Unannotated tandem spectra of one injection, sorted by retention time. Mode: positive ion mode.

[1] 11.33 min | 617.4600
m/z;RA
153.0190;3
153.9948;4
172.1119;3
172.1277;3
177.0125;3
187.0294;4
195.0205;3
201.1059;3
202.0661;4
203.0832;4
216.0244;5
220.1407;5
224.1040;4
241.9899;4
244.1288;4
263.8983;3
264.7976;3
277.2132;4
285.8879;4
307.3037;5
307.7385;5
309.2917;3
313.2336;3
318.2432;14
319.2421;3
320.2567;3
339.1642;3
340.1120;3
433.8286;4
443.3185;3
445.2553;4
464.8855;4
493.3958;3
572.5323;4
615.4138;6
617.4631;100

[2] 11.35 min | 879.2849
m/z;RA
172.1172;24
204.0838;3
286.0343;3
471.1034;100
472.1032;23
473.1033;51
474.1077;10
475.1109;4

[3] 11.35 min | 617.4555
m/z;RA
144.9915;29
149.1363;37
184.0667;36
190.0496;37
190.0843;26
193.0493;28
194.9313;45
204.0845;31
213.9563;30
229.1176;34
245.0338;24
254.0805;25
255.1316;33
255.9294;37
270.1832;31
277.2190;28
289.2155;32
289.9185;44
297.0886;31
319.2391;42
319.7697;30
320.2467;100
323.1152;27
336.8667;26
337.2348;29
363.9183;38
374.8563;28
388.1769;29
477.3149;26
503.1690;34
513.3821;35
549.0077;31
555.4537;34
615.3133;41
615.3796;63
615.5081;33

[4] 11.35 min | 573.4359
m/z;RA
151.1557;3
159.9830;3
166.0199;3
179.8721;3
193.1276;3
207.0170;4
209.0041;2
233.1927;4
239.0576;3
277.2053;3
278.2177;2
285.2569;2
296.3134;3
305.0623;2
320.2581;2
325.3976;2
332.2121;2
333.1625;4
333.8715;2
340.1962;3
341.7678;2
351.0411;2
379.2421;3
426.0397;3
438.2692;2
471.2091;3
500.4374;4
502.4529;7
503.4670;2
507.3108;2
521.9550;3
539.1660;2
567.4966;2
571.3251;2
571.4366;5
573.4290;100

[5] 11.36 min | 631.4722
m/z;RA
188.8888;6
205.0948;7
207.0248;6
213.1422;6
224.1569;8
225.0500;10
230.2533;6
251.9768;6
252.0573;7
252.9618;8
277.2055;6
281.0906;6
284.0225;6
294.8942;7
299.0530;11
300.0621;14
302.0931;6
307.0390;6
318.2407;6
329.9572;6
340.2083;7
350.1952;6
355.0633;10
357.1226;8
383.3045;8
411.0470;7
412.3666;6
413.0843;8
419.9455;6
495.4187;6
497.4472;7
509.4186;7
546.2931;6
628.9984;7
629.4429;7
631.4745;100

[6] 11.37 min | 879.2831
m/z;RA
172.1169;21
471.1026;100
472.1096;19
473.1013;54
474.1005;8
475.0986;6

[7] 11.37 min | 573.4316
m/z;RA
153.1356;3
155.0561;2
156.9944;2
164.0024;3
165.0886;7
183.1923;4
190.0383;4
191.0935;2
200.8193;3
204.1443;3
205.0173;4
221.0894;3
247.1072;4
258.9458;3
274.7549;3
276.2038;3
277.2095;5
294.8014;2
299.1183;2
308.2516;3
337.1330;3
339.9238;3
342.2954;3
377.1110;2
398.3215;2
403.7892;2
422.3398;2
494.1939;3
502.4606;7
503.4641;3
533.4875;2
571.2868;3
571.3233;4
571.3784;6
571.4773;3
573.4356;100

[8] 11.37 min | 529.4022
m/z;RA
156.9913;2
160.9429;2
163.1118;3
168.9935;3
172.1108;2
179.8898;2
198.8799;2
210.0393;2
211.0371;2
234.1870;2
243.2171;2
247.1428;2
258.8683;2
265.2690;2
277.9432;2
281.0379;2
295.1093;2
297.0169;2
301.1672;2
304.2741;3
308.1490;2
327.8370;2
349.1998;2
352.8992;3
365.0963;2
368.2156;2
438.0201;3
474.0785;3
475.3009;2
497.0791;2
505.0071;2
520.5319;2
527.2986;4
527.3712;3
527.4317;4
529.4048;100

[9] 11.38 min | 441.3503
m/z;RA
147.0795;5
149.1289;5
152.1129;6
155.9869;5
156.9226;7
167.0445;4
168.1103;4
170.9840;5
176.0160;7
180.9805;6
181.0100;4
181.0979;7
183.0087;7
186.0055;4
186.0254;5
186.0518;4
205.0249;5
207.1604;5
209.0838;4
210.9913;5
213.0415;5
221.0071;5
224.0302;4
240.1847;5
253.0787;4
257.0430;5
259.0988;4
272.1109;5
294.0458;5
297.2025;5
315.1034;5
321.2074;4
342.1163;5
348.1673;4
379.3187;5
441.3528;100

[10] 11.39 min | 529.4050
m/z;RA
145.1381;2
147.0804;2
160.0902;2
161.0309;4
161.1557;2
177.0443;2
181.9576;2
199.1545;3
201.0669;2
206.9282;3
210.0656;2
211.0252;2
218.0336;2
239.8491;2
247.2017;3
277.2174;2
280.9182;2
284.2703;2
299.1541;2
300.1513;2
330.0669;2
330.1210;2
334.2500;3
339.9312;2
341.3018;2
342.9378;2
363.8023;2
370.9212;2
388.2441;2
394.9292;3
405.2090;3
428.7306;2
463.2776;3
527.3392;2
527.3934;3
529.4079;100

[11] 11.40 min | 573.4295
m/z;RA
145.0126;4
153.9906;3
164.9940;3
171.0199;5
173.9251;5
175.0547;3
201.1181;4
206.0783;4
218.0668;4
246.8632;3
246.8915;3
274.0701;4
277.2200;10
289.1224;3
293.0689;3
313.3283;3
318.9514;4
320.2484;5
350.8329;3
360.7688;3
383.0540;4
383.9655;4
385.0222;4
411.3261;4
423.7455;4
437.4247;3
441.3025;8
459.6936;4
497.0023;5
500.4433;4
502.4598;7
502.5798;3
505.3975;7
571.2889;5
571.3875;4
573.4282;100

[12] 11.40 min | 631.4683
m/z;RA
147.9712;2
155.0135;2
161.9512;2
167.0546;2
174.0072;2
174.9872;2
195.1028;3
198.1497;3
205.1176;2
237.1866;3
246.8891;2
251.0463;2
255.0816;2
316.2192;2
320.3039;2
321.1514;3
321.3221;4
327.2633;4
334.2302;4
336.2556;2
342.2145;2
349.2281;2
355.2964;5
368.7449;3
370.8449;3
371.2547;3
395.0444;3
411.3463;3
412.3636;3
433.3227;2
476.2619;2
495.4637;3
557.3782;3
628.6147;5
629.6296;3
631.4753;100

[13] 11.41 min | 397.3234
m/z;RA
145.0270;59
148.9985;83
149.0249;70
167.0416;59
171.0222;63
172.0040;67
173.9917;54
174.9979;56
181.0256;86
181.9975;51
184.0238;53
185.0218;50
186.0621;46
187.0131;96
189.0085;59
189.0365;45
197.0807;47
199.0094;100
209.0190;51
210.9715;46
212.2682;50
213.0111;76
215.0345;49
216.0445;65
218.0039;45
218.0569;53
228.2430;51
233.0858;46
247.0922;50
274.2505;63
277.0832;54
300.2317;63
309.2682;99
310.2227;50
311.3384;47
336.1819;51

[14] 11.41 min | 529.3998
m/z;RA
148.9707;3
152.0006;3
156.9763;3
160.0207;4
161.0931;3
185.8959;4
198.0264;8
209.9108;3
217.0438;6
232.1150;4
233.1998;4
247.1040;3
255.9298;4
277.2235;3
283.2577;4
290.9731;4
292.9679;3
303.2138;3
305.8555;4
313.1004;4
316.1441;4
321.8937;4
334.2202;4
351.0317;3
352.0805;3
353.1530;3
377.7931;3
397.8502;3
406.7886;4
409.3915;4
411.3758;4
423.2625;3
453.2860;4
527.3002;4
527.4564;3
529.4075;100

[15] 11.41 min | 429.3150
m/z;RA
146.0512;1
146.1016;1
154.9972;2
155.9951;2
156.9883;2
160.0047;2
170.9978;1
171.9831;2
172.9908;2
174.0097;2
184.0907;3
185.0348;1
186.9854;2
187.0334;1
189.0157;4
198.0723;1
199.0547;2
201.0354;2
204.9892;2
205.0721;1
206.9822;1
223.0755;2
235.0007;1
247.0697;2
251.0476;2
256.2222;2
280.0703;1
297.7222;1
311.2964;18
312.3078;2
314.9164;2
315.1123;2
316.1759;2
331.1927;1
427.3536;2
429.3171;100

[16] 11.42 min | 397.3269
m/z;RA
144.9914;2
148.9953;2
158.9911;3
169.9703;2
171.0410;2
172.1174;2
172.9930;5
177.0073;3
183.0855;2
185.0100;2
188.0268;3
189.0273;3
190.9988;3
191.0209;2
192.9961;3
197.0442;2
197.0851;2
199.1267;2
202.0354;3
205.0125;2
211.8499;2
227.1749;3
228.2070;2
231.1182;2
244.0812;2
258.2972;2
261.1625;2
267.1878;2
286.1035;2
290.1339;2
311.3133;3
352.7195;2
360.2169;3
370.2406;3
389.0897;3
397.3264;100

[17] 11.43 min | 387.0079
m/z;RA
145.0851;9
147.9657;7
153.1291;7
154.9980;14
162.9645;8
163.9880;12
168.9861;8
172.1185;14
173.1218;13
174.0154;10
181.0693;8
181.8923;9
183.0182;9
183.0902;8
194.9014;7
195.0718;8
200.8740;8
201.9394;15
203.0834;7
203.9348;12
206.8804;8
211.0240;7
229.2180;7
237.2353;7
239.1005;7
254.0781;9
255.0869;7
269.2072;7
282.2926;11
294.3217;8
325.3312;8
331.2167;7
342.1757;7
343.2217;7
350.7956;7
385.2867;100

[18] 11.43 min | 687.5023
m/z;RA
146.9783;4
158.0152;5
184.0692;15
202.9894;6
224.8641;4
229.1731;4
232.0108;5
249.1573;5
257.2410;5
269.8150;4
275.1991;4
279.1177;7
284.8863;8
285.3146;4
300.7993;5
311.2493;4
320.1057;6
321.2729;6
325.2368;7
334.2180;5
335.2676;4
337.3655;4
338.1164;5
349.1847;6
355.2860;6
371.2614;4
375.8281;5
423.9042;5
433.1460;7
437.3252;4
467.1142;6
502.2947;5
512.7655;5
584.8434;4
685.4094;16
687.5032;100

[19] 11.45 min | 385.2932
m/z;RA
153.0120;9
155.0073;11
157.0449;6
158.0181;13
164.9807;6
171.1171;6
172.1218;8
174.0054;7
179.9379;7
184.8932;7
185.0036;8
188.0276;9
190.8841;7
190.9825;6
191.0075;7
197.0551;7
198.0407;6
203.9669;10
205.0040;7
208.0725;7
211.0110;7
211.9339;8
213.1650;9
219.0737;11
228.0202;6
230.0453;8
245.0600;12
256.0041;6
271.1595;8
295.2139;6
313.1996;10
324.3388;7
340.1658;6
354.1924;8
383.3310;10
385.2901;100

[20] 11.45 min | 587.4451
m/z;RA
147.9817;3
173.0388;4
182.1208;4
184.1352;3
185.0765;4
191.0674;3
214.1108;3
223.1077;3
231.0258;3
234.9219;4
250.1514;3
250.9217;3
253.0722;4
265.2457;4
280.2614;4
281.2926;9
282.1724;4
290.9834;5
294.1273;6
306.8332;3
309.2574;5
318.2332;6
319.2575;4
354.8038;4
386.0134;4
386.2509;4
403.1194;3
439.3428;4
466.1064;4
472.9510;4
483.2207;4
541.3424;3
566.0415;5
566.3617;3
584.4349;4
587.4509;100

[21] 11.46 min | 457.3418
m/z;RA
151.0735;3
159.9882;3
161.0647;3
165.1570;3
168.9784;3
172.0884;3
174.0113;4
174.9145;3
183.1021;3
184.0696;3
200.2040;4
205.0342;2
207.0063;3
212.9062;3
233.1372;3
252.8977;3
272.8710;2
279.9250;3
283.2802;2
307.0902;3
321.3567;4
335.8012;3
339.2024;2
347.8125;3
356.8381;3
370.2066;4
380.1257;3
391.2163;3
408.0085;3
455.3316;5
455.3764;3
457.3466;100

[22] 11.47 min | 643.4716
m/z;RA
144.9563;2
175.1437;3
176.0444;2
205.0546;2
205.9840;3
213.0407;2
233.1791;2
255.2285;3
264.2605;3
268.0858;2
281.9406;2
283.2527;3
285.2623;3
293.1298;2
312.3288;2
317.1448;3
335.3374;4
335.3849;2
351.2365;2
355.2736;3
385.1727;2
426.1606;2
439.7834;3
471.1336;3
473.1036;2
489.8654;2
546.9226;2
573.7843;2
607.4440;2
626.5583;2
640.4396;2
640.7415;2
641.3663;8
641.4028;6
641.4598;6
643.4763;100

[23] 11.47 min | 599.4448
m/z;RA
163.0089;40
175.1300;34
189.0429;35
205.1375;35
209.0151;35
214.0850;44
217.8982;38
222.9114;36
239.1502;33
257.2349;54
260.9514;39
283.2582;44
286.2151;32
295.1376;47
301.0525;32
303.1747;35
310.1384;32
311.2842;33
312.3435;47
328.8462;35
353.7792;39
384.2312;35
396.0215;41
404.1002;35
418.6613;58
442.8761;35
471.0978;46
521.1794;49
534.4097;31
564.3576;42
564.5778;43
597.0348;34
597.3392;74
597.4083;100
597.4575;58
597.6077;52

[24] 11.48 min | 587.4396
m/z;RA
151.9729;62
152.9967;80
153.1713;54
157.0949;82
160.9621;70
165.0848;65
172.0148;55
173.0138;73
174.8860;56
183.1752;59
191.1126;54
207.0413;75
211.9404;54
224.2177;63
245.0840;68
255.9701;62
261.2200;80
277.1178;55
290.2127;90
307.2730;62
309.3203;80
318.2440;93
326.0741;52
337.2033;61
339.1602;68
343.1261;61
381.8990;76
382.0038;100
385.1976;58
386.9822;72
505.3095;87
515.4704;61
517.8607;55
541.7978;54
585.3989;72
585.4393;82

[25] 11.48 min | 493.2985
m/z;RA
145.0286;48
157.8832;60
158.9724;48
161.8699;53
165.0048;53
171.0639;49
172.8649;73
174.0012;48
177.0893;48
179.0399;54
181.9022;54
188.0189;91
238.2232;51
245.0611;63
264.8528;46
270.9913;53
276.0135;64
278.7864;59
291.7973;47
316.7962;57
318.2274;46
318.7881;87
322.2403;49
336.7869;46
357.1415;48
358.0451;56
363.7769;74
380.9835;62
381.2011;49
406.8179;57
423.2993;100
425.2148;58
441.7962;54

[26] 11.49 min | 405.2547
m/z;RA
149.0210;6
151.0635;3
152.0648;3
153.0677;6
156.0743;3
172.9893;3
173.0114;4
177.0767;6
178.0818;8
179.0857;5
180.0858;10
181.0574;3
181.0874;4
183.0051;3
193.0860;3
194.1013;7
196.1131;19
197.0039;3
197.1152;5
197.1462;3
205.8523;3
215.0418;3
218.0600;3
231.0437;4
243.1322;3
293.1331;6
295.9758;3
303.9141;4
319.1461;3
319.2304;3
331.1837;3
334.2090;4
341.1642;3
391.2704;4
403.2480;4
405.2574;100

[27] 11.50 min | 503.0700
m/z;RA
148.9740;6
149.0094;7
153.0906;6
172.1187;87
173.1196;19
174.1244;11
175.0067;5
179.8778;5
189.0113;5
191.9945;6
194.1166;5
195.0134;9
205.0198;7
207.0904;5
217.8637;6
218.0348;5
226.0885;8
234.1258;6
238.1415;6
241.1140;6
245.0430;5
265.9445;6
268.0362;5
273.9232;6
293.7642;6
310.1584;7
311.1473;5
316.2222;5
318.2371;7
374.0286;5
395.8002;4
447.2690;5
459.2790;4
459.4324;6
501.3712;100
501.4568;16

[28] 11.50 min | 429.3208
m/z;RA
156.9910;14
167.1051;30
167.9836;13
168.1197;13
172.1201;22
189.0151;14
189.1341;14
190.0206;21
190.0742;19
198.9879;17
199.0032;28
199.0308;14
201.0236;15
203.1221;20
205.0082;18
235.0124;16
258.1026;14
265.0445;17
279.1282;14
297.2307;16
301.1336;23
309.2802;28
311.2911;100
312.2892;14
315.1396;17
324.3131;13
324.3354;13
335.1093;14
339.1713;15
373.2523;15
407.1925;19
411.2970;15
420.2490;14
427.3322;55
427.3806;24
427.4477;13

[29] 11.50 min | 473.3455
m/z;RA
172.1169;100
173.1180;22
174.1171;8
208.0753;4
471.1051;6
471.3569;6
473.3456;91

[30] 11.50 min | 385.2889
m/z;RA
146.9459;4
148.0052;6
157.0152;7
159.0128;6
159.9922;5
169.0090;4
172.1119;7
176.0029;6
176.0238;4
183.1791;8
188.0241;5
189.0109;5
193.0879;5
200.0202;4
201.9403;16
208.0639;5
211.9390;6
212.0249;4
214.1611;6
215.9557;5
216.0166;4
243.1625;5
246.2006;4
250.9549;6
252.9193;4
257.0556;6
272.0743;4
281.1289;5
292.2180;5
294.2162;6
318.3039;5
324.3229;11
326.3366;4
367.1697;5
383.3094;5
385.2892;100

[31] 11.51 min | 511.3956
m/z;RA
155.0037;1
159.0082;1
165.0900;2
167.1084;1
169.1523;1
172.1173;4
174.1070;1
197.9141;1
199.1688;2
201.0823;1
229.2392;1
231.2590;1
246.8070;1
255.0923;1
256.2627;11
256.2896;3
257.2554;4
274.2717;1
282.0663;1
283.2606;4
283.2967;1
284.2699;2
290.7648;1
303.7227;2
305.2041;1
309.1295;1
318.7694;1
324.3306;1
341.1001;1
375.2025;1
382.1697;1
428.3447;1
507.4308;1
509.2829;1
509.3715;2
511.3935;100

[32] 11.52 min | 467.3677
m/z;RA
144.9973;2
150.0079;2
152.9722;3
152.9874;2
153.0786;2
156.0454;3
158.0102;2
169.0166;2
172.1193;23
192.0002;2
197.0099;2
205.0110;2
215.0010;1
216.0430;3
221.1352;2
223.0957;3
233.9329;2
242.0250;2
253.1102;3
255.2234;2
255.2988;2
261.0596;1
270.0527;1
309.8162;2
318.2557;3
323.1718;2
351.1869;2
375.1610;2
384.2782;2
385.1869;2
388.1766;2
435.1452;2
435.2172;3
465.2883;3
465.3671;2
467.3688;100

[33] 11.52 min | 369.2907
m/z;RA
156.9921;5
157.1566;5
158.0864;8
159.0028;5
161.1002;4
165.0675;5
169.0229;6
170.9997;9
173.9716;5
185.1292;5
207.0168;7
210.0390;5
212.2327;4
217.0162;4
217.8782;5
230.2431;5
235.0745;6
246.9093;6
256.8767;5
267.0417;5
267.2648;6
283.2751;5
285.0117;5
286.9098;4
307.9176;6
310.3012;5
318.0786;7
322.2683;4
324.3284;100
325.3200;22
330.2430;4

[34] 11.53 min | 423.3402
m/z;RA
149.0242;4
150.0300;3
152.9758;5
153.0237;3
154.9954;2
155.9898;3
157.8867;3
158.9887;3
162.0536;3
167.1071;3
171.9731;3
184.0242;5
184.9955;3
185.0485;4
187.0072;3
188.0120;5
195.0560;3
203.0506;2
208.9477;4
213.0852;4
221.0389;3
255.1053;3
268.8972;4
269.0245;4
276.2015;3
282.1467;3
307.1298;2
309.1329;2
311.1404;3
313.0954;3
313.2890;4
325.9642;2
380.3936;4
421.2337;5
421.2985;2
423.3410;100

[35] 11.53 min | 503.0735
m/z;RA
172.1161;100
173.1315;6
174.1086;4
174.1424;4
181.1539;3
184.0556;6
184.9886;5
189.0560;5
193.9822;5
195.1240;5
201.0451;4
202.1305;3
209.0627;4
210.1145;4
233.8039;5
234.9430;4
259.1786;4
274.1180;4
285.2263;3
285.9783;4
299.0420;6
312.3512;3
313.2534;3
326.3155;4
439.1239;4
442.7967;4
444.2505;4
483.0439;4
500.4389;5
501.3706;46
501.4796;7

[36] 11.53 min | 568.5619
m/z;RA
153.1283;5
163.1181;5
164.0129;5
173.0728;5
173.8666;6
206.0386;5
224.1410;5
228.1792;4
234.9361;6
241.0668;5
246.0452;5
256.2526;7
259.2938;9
277.1437;5
283.1906;5
283.2590;18
284.2941;90
285.2962;47
286.3491;6
296.9612;6
302.2966;6
302.3256;9
303.3066;5
311.2953;70
312.3206;42
313.3199;14
329.1841;6
331.1147;5
373.9552;5
418.8894;6
440.2731;5
461.0256;7
471.9897;5
484.4560;5
565.6540;6
568.5644;100

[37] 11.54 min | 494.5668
m/z;RA
147.0282;3
152.9729;3
154.8864;3
170.0173;4
170.8674;4
175.9136;3
177.8999;3
180.9034;4
190.8751;3
200.1092;3
200.7968;3
217.8569;4
234.8268;3
245.8805;3
246.7999;3
256.8563;3
256.9091;4
270.3087;3
271.3149;4
301.9628;3
308.0367;3
316.7920;3
318.7858;3
336.7934;6
381.8005;3
383.0751;3
397.7796;3
399.0990;4
426.7919;6
427.2632;4
433.2618;3
437.1945;4
444.0671;3
453.2627;3
492.4680;3
494.5674;100

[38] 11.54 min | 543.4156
m/z;RA
148.9698;5
161.0775;5
182.8969;5
183.8860;4
184.0022;4
184.0713;7
184.1397;5
187.1293;4
197.0346;6
202.9346;4
213.0508;4
214.9990;4
217.1087;5
226.0829;4
228.0668;4
241.0778;4
244.0441;5
256.2589;17
256.2960;7
266.1299;4
284.3187;5
285.2948;11
287.1544;5
298.9976;4
302.3128;5
311.2904;12
313.2947;12
330.8051;4
339.0875;5
362.1301;4
374.2243;5
464.1595;5
485.3003;5
540.5396;10
541.5382;15
543.4192;100

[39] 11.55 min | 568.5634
m/z;RA
151.9885;5
172.1129;8
174.0173;4
176.8909;4
181.0248;5
193.1902;4
199.1698;4
215.1777;4
216.8441;5
224.0148;4
224.0916;8
242.0770;5
256.2669;6
274.0522;5
283.2612;34
284.2960;100
285.2973;23
285.3329;6
286.3116;11
288.0653;5
292.2242;4
302.3043;4
311.2935;63
312.3213;62
313.2906;6
313.3158;5
314.3356;5
318.2600;5
322.9310;4
329.9876;6
330.3326;8
344.0457;4
367.8789;5
472.9775;5
566.3975;4
566.4547;4

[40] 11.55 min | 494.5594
m/z;RA
148.9919;3
154.0036;4
165.0190;3
173.1250;2
180.8904;4
184.9039;3
198.0353;2
201.9945;2
202.0321;3
209.0048;3
212.1696;2
225.2369;3
228.7938;3
232.0592;3
234.8314;2
242.1746;4
243.1727;3
270.3157;2
273.0467;3
280.3065;3
287.1729;3
291.8060;3
306.2272;3
318.7890;8
327.0421;3
341.1984;3
350.8140;3
350.8403;2
352.0124;2
363.8170;4
381.1776;3
403.8235;3
408.7945;6
447.8419;3
492.5737;2
494.5637;100

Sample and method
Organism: Pseudomonas psychrophila
Study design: Pseudomonas psychrophila JB418 was grown on 10% cheese curd agar and extracted with acetonitrile for LC-MS/MS. Individual biological replicates, a pooled replicate, medium controls and solvent blanks were analysed.
This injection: extract: acetonitrile; strain: JB418; method: Bruker compact qTOF, 90% methanol; medium: 10% cheese curd agar
Title: 20200311 Pseudomonas psychrophila sp JB418 MS2
